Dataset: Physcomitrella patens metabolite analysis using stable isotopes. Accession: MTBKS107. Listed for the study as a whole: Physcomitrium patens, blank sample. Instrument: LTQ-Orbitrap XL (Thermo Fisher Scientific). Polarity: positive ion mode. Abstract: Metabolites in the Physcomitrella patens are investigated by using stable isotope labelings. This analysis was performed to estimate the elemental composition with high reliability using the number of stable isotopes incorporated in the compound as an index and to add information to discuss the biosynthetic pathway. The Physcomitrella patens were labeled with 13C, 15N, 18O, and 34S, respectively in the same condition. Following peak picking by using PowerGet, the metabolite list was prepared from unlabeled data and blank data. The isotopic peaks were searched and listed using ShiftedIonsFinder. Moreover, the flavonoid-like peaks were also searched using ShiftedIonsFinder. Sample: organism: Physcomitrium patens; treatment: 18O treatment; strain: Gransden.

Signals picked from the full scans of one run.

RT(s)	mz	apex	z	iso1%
1990	445.317	4.6e4	1	29
2000	158.003	8.7e4	-	-
2003	186.956	7.4e4	1	4
2003	110.020	5.9e4	-	-
2007	182.985	1.3e5	-	-
2015	334.274	3.9e4	-	-
2015	308.206	2.8e4	1	15
2015	291.180	2.7e4	-	-
2017	336.238	4.1e4	1	15
2017	445.317	2.4e4	1	28
2017	406.138	2.3e4	-	-
2030	380.264	9.4e4	1	16
2030	352.233	6.7e4	1	16
2030	335.206	2.3e4	-	-
2057	1151.641	7.2e4	3	185
2057	864.734	2.7e4	2	115
2057	877.963	2.4e4	2	128
2060	878.214	2.7e4	2	98
2060	864.483	2.6e4	2	130
2073	154.990	4.6e4	-	-
2075	403.295	2.6e4	-	-
2082	214.253	7.6e4	1	13
2090	182.985	1.3e5	-	-
2094	230.248	5.9e4	1	14
2094	187.126	5.6e4	1	13
2097	171.149	7.5e4	-	-
2124	298.082	5.4e4	-	-
2128	235.169	2.0e4	-	-
2131	273.254	1.4e5	1	17
2131	211.169	2.0e4	-	-
2133	387.180	1.0e5	1	21
2133	404.207	9.7e4	1	27
2135	318.300	1.1e5	1	16
2135	1146.310	4.9e4	3	167
2135	873.965	2.0e4	2	78
2138	860.485	2.1e4	2	55
2140	110.020	7.5e4	-	-
2142	316.093	2.2e4	-	-
2145	182.985	1.3e5	-	-
2159	199.133	3.8e4	1	12
2166	272.222	2.1e4	-	-
2178	508.188	3.2e4	-	-
2183	315.093	9.3e4	-	-
2183	637.421	2.4e4	-	-
2183	694.401	2.0e4	-	-
2191	255.159	4.9e4	1	16
2191	299.079	3.3e4	-	-
2191	300.217	2.1e4	-	-
2193	279.207	9.9e4	1	17
2198	619.425	3.8e4	1	43
2198	623.433	2.1e4	1	44
2213	182.985	1.2e5	-	-
2218	432.247	4.4e4	-	-
2218	1098.086	2.8e4	-	-
2220	1098.587	7.2e4	2	75
2220	387.171	4.8e4	1	23
2220	404.197	4.6e4	-	-
2220	1098.336	4.0e4	2	183
2220	432.228	3.0e4	1	29
2221	121.065	6.6e4	-	-
2221	457.234	5.4e4	1	24
2221	425.136	3.8e4	1	24
2221	477.076	3.6e4	1	28
2221	263.091	2.3e4	-	-
2221	387.198	2.2e4	-	-
2221	371.327	2.0e4	-	-
2223	267.123	1.6e5	1	15
2223	488.265	1.4e5	1	34
2223	369.170	1.1e5	1	22
2223	414.140	1.1e5	2	55
2223	281.102	1.0e5	1	18
2223	105.070	1.0e5	1	8
2223	221.053	9.3e4	2	24
2223	487.105	8.7e4	1	25
2223	471.249	7.2e4	1	33
2223	102.091	5.7e4	-	-
2223	348.326	5.4e4	1	23
2223	486.097	5.4e4	-	-
2223	795.336	4.9e4	1	57
2223	262.080	4.2e4	2	26
2223	811.309	3.8e4	1	53
2223	581.261	3.6e4	1	32
2223	460.270	3.3e4	1	37
2223	233.580	3.1e4	2	16
2223	504.095	2.7e4	1	29
2223	607.227	2.6e4	-	-
2223	863.250	2.5e4	-	-
2223	147.065	2.5e4	-	-
2225	409.162	8.2e4	1	26
2225	387.167	3.9e4	-	-
2225	404.193	3.9e4	-	-
2225	432.224	2.3e4	1	38
2227	652.406	4.8e4	1	34
2227	249.198	2.2e4	-	-
2229	249.202	3.9e4	1	14
2229	115.112	2.0e4	-	-
2233	271.188	1.1e5	1	14
2233	173.154	9.7e4	1	12
2233	280.248	6.2e4	1	15
2233	158.154	2.7e4	-	-
